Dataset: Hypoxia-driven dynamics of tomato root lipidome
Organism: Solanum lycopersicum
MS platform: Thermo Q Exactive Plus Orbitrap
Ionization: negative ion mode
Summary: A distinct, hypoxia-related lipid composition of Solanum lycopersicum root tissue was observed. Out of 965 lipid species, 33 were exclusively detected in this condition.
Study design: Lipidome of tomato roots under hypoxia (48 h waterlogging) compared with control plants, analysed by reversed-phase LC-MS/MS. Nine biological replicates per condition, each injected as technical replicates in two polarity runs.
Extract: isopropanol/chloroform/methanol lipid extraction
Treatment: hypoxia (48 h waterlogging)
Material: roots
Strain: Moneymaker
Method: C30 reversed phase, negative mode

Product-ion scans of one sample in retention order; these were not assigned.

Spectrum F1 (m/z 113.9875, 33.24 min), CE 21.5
59.0486:5 68.9942:100 69.9976:87 113.9876:15

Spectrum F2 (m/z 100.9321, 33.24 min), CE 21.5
57.0332:4 60.9045:2 62.8959:2 100.9320:100

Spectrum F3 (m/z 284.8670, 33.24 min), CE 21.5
112.9842:12 158.8894:12 252.8768:100

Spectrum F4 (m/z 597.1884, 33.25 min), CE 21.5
100.9321:20 112.9842:15 115.9194:44 158.9744:100

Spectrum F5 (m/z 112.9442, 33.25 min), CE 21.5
68.9942:100

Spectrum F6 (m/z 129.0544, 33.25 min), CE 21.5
61.9868:32 83.9157:14 85.0278:100 101.0229:60 129.0541:24

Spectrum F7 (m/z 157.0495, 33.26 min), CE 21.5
89.0229:31 97.0639:4 98.9376:46 113.0594:58 113.9248:100 114.9322:4 127.0021:4 129.0540:5 157.0495:23

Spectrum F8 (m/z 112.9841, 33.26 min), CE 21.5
68.9942:100 112.9842:9

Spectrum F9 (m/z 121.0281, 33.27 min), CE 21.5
50.9995:2 52.0001:2 55.9293:2 94.0283:6 121.0281:100

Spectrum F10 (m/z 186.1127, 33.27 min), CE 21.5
97.0640:2 125.0958:56 142.8967:8 158.8922:14 186.1126:100

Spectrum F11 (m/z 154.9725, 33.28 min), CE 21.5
58.9899:12 60.9856:27 68.9942:17 112.9842:100

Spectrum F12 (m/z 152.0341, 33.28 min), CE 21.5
108.0442:5 109.0278:4 109.0645:2 122.0355:4 152.0341:100

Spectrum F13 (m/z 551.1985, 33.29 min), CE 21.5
68.9942:11 112.9842:100

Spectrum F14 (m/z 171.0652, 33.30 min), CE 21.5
68.9942:9 73.9180:5 74.9604:30 76.9560:46 77.9791:5 97.0646:5 99.0800:7 102.9553:9 109.0645:11 112.9840:98 127.0752:100 127.1118:11 128.0780:6 171.0652:43

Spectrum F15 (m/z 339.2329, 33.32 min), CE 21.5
163.1115:4 339.2328:100

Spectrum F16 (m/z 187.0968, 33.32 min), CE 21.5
99.9243:4 115.9193:2 125.0958:50 126.0995:3 142.8970:10 143.0705:2 143.8977:12 158.8919:15 159.8927:18 187.0968:100

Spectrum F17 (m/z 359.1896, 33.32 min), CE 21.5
53.9165:21 69.0985:20 99.9029:20 112.9843:68 233.1658:100 289.7959:25 295.1815:48 299.9875:24

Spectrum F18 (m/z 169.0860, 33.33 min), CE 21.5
71.0486:13 97.0644:9 123.0801:5 125.0595:10 125.0958:100 126.0990:5 169.0858:49

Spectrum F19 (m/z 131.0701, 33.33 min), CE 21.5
51.0135:13 85.0641:39 86.1069:12 87.0436:100 99.9238:14 113.0223:13 113.9247:32 131.0701:78

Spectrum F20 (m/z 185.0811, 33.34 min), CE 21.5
71.0290:14 71.0333:9 97.0643:7 113.0958:4 123.0799:9 125.0959:34 125.9706:5 140.8986:77 141.0546:9 141.0908:84 156.8939:100 185.0811:52

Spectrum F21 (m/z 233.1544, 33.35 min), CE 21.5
83.0485:3 97.0642:1 112.9841:9 137.0033:1 138.9987:30 144.9512:1 157.8840:4 158.8918:6 159.0650:4 159.8923:7 176.9414:2 188.9416:7 200.8658:4 200.9393:24 201.8641:2 201.9401:21 233.1524:100

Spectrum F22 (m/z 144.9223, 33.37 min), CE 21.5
83.0487:42 99.0742:5 99.0798:26 100.9322:40 101.0593:51 115.9193:100 127.0385:6

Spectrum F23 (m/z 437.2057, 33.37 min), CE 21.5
68.9942:8 112.9842:100

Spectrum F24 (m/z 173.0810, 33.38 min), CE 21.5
59.0122:8 70.9418:11 70.9453:3 76.9572:3 78.9531:6 98.9752:3 111.0801:56 112.0838:3 112.9840:10 127.1115:4 129.0541:4 129.0908:7 129.8779:3 155.8862:2 156.8938:3 173.0810:100

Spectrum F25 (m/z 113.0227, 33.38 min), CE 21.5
68.9942:100

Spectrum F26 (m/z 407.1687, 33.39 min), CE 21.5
68.9943:7 70.9476:14 112.9842:100

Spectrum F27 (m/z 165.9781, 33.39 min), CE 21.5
69.9838:18 70.9313:1 122.0231:2 122.0600:3 160.2083:2 165.9780:100

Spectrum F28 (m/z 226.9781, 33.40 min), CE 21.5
68.9942:8 112.9842:100

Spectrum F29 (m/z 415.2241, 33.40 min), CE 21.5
67.9210:67 73.9453:62 112.9844:100 178.0414:74 298.3081:76 315.0785:82 397.2342:81

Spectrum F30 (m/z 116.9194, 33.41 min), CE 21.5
71.0487:6 73.0279:54 99.0073:6 99.9243:100 100.9245:10

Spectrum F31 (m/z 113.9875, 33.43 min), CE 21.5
57.0329:4 59.0486:5 68.9942:100 69.9976:94 113.9875:18

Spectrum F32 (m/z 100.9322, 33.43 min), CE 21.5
99.9243:32 100.9245:44 100.9321:100 100.9445:47

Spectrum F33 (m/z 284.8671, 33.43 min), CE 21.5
112.9843:12 158.8891:10 252.8769:100

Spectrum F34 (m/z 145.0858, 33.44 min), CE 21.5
69.0125:100 83.0486:31 99.0799:22 99.9244:5 100.9321:35 101.0593:42 101.9321:7 115.9193:85 116.9193:9 116.9272:7 145.0860:25

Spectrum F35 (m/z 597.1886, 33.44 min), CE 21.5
100.9321:16 112.9841:16 115.9193:48 158.9744:100

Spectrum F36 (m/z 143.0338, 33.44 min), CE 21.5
75.0073:44 95.0299:46 99.0436:79 113.9249:100

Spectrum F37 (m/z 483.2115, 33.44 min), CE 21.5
56.0104:15 69.9430:48 69.9474:70 100.9322:23 112.0434:10 112.9839:44 115.9195:43 148.9958:10 158.9743:100

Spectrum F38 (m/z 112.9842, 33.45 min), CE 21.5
68.9942:100 112.9842:10

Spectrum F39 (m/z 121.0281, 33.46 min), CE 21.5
64.5937:2 70.6694:13 82.0904:2 94.0283:4 99.7959:2 119.4357:2 121.0281:100

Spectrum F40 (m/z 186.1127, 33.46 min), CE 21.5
69.9157:11 69.9200:4 125.0958:59 142.0938:3 142.8970:10 158.8922:17 186.1127:100

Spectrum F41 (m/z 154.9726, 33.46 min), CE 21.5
58.9899:11 60.9856:29 68.9942:19 69.9299:7 112.9842:100

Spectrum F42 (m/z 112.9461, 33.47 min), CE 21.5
68.9942:100

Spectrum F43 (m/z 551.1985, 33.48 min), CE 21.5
68.9942:10 112.9842:100

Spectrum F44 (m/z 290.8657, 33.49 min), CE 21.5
164.8879:11 258.8757:100

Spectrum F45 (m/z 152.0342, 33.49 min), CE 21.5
57.9401:3 62.0866:2 78.9573:5 82.0637:2 108.0440:6 109.0278:4 109.0647:3 120.8950:3 122.0359:5 152.0341:100

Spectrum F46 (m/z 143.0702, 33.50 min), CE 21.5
56.9092:17 71.0480:100 92.8851:17 99.0438:30 113.9251:19 120.8943:19 143.0699:31

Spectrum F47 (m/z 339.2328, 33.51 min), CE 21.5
163.1114:4 339.2327:100

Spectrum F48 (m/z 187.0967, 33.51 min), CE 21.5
59.0123:2 99.9244:3 115.9195:2 116.9268:2 125.0958:48 126.0994:3 142.8970:8 143.8978:13 158.8918:14 159.8928:17 169.0861:2 187.0968:100

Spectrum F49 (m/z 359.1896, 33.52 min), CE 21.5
50.0485:14 52.9986:16 70.9000:100 80.9776:16 112.9840:69 222.8783:20 233.1657:71 286.9128:21 295.1801:45

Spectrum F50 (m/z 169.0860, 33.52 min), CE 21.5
71.0487:10 97.0644:10 123.0803:5 125.0596:8 125.0957:100 126.0990:4 169.0858:42

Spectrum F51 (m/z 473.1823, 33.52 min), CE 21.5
68.9942:8 112.9842:100

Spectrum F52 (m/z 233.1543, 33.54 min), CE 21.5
83.0486:1 112.9841:9 137.0032:2 138.9986:26 145.9224:1 157.8837:5 158.8829:2 158.8922:5 159.0654:2 159.8927:6 176.9412:2 188.9420:5 200.8657:4 200.9392:22 201.8642:2 201.9400:21 233.1523:100

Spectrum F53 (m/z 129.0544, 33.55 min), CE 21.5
51.9067:15 61.9868:22 71.0293:35 71.0330:76 85.0279:100 101.0229:32 129.0544:33

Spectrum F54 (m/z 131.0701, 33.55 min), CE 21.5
50.0532:10 59.0122:12 85.0642:37 87.0435:100 99.9248:15 113.0229:14 113.9248:20 131.0700:81

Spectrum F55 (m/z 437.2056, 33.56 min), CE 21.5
68.9942:9 112.9842:100

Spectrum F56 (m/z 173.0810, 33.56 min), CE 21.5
59.0122:5 76.9576:3 78.9531:4 111.0801:65 112.9842:8 127.1113:4 129.0545:3 129.0908:5 155.0701:3 156.8936:5 173.0809:100

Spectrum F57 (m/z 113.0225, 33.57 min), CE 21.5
68.9942:100

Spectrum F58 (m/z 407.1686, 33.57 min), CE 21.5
68.9944:4 112.9841:100

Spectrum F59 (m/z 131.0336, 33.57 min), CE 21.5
85.0642:40 87.0435:100 113.9244:19 131.0336:44

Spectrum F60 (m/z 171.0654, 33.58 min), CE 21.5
68.9942:7 74.9603:29 76.9561:48 83.0484:5 93.9666:5 102.9550:7 109.0642:10 111.0801:6 112.9841:100 127.0750:93 127.1115:16 171.0654:50
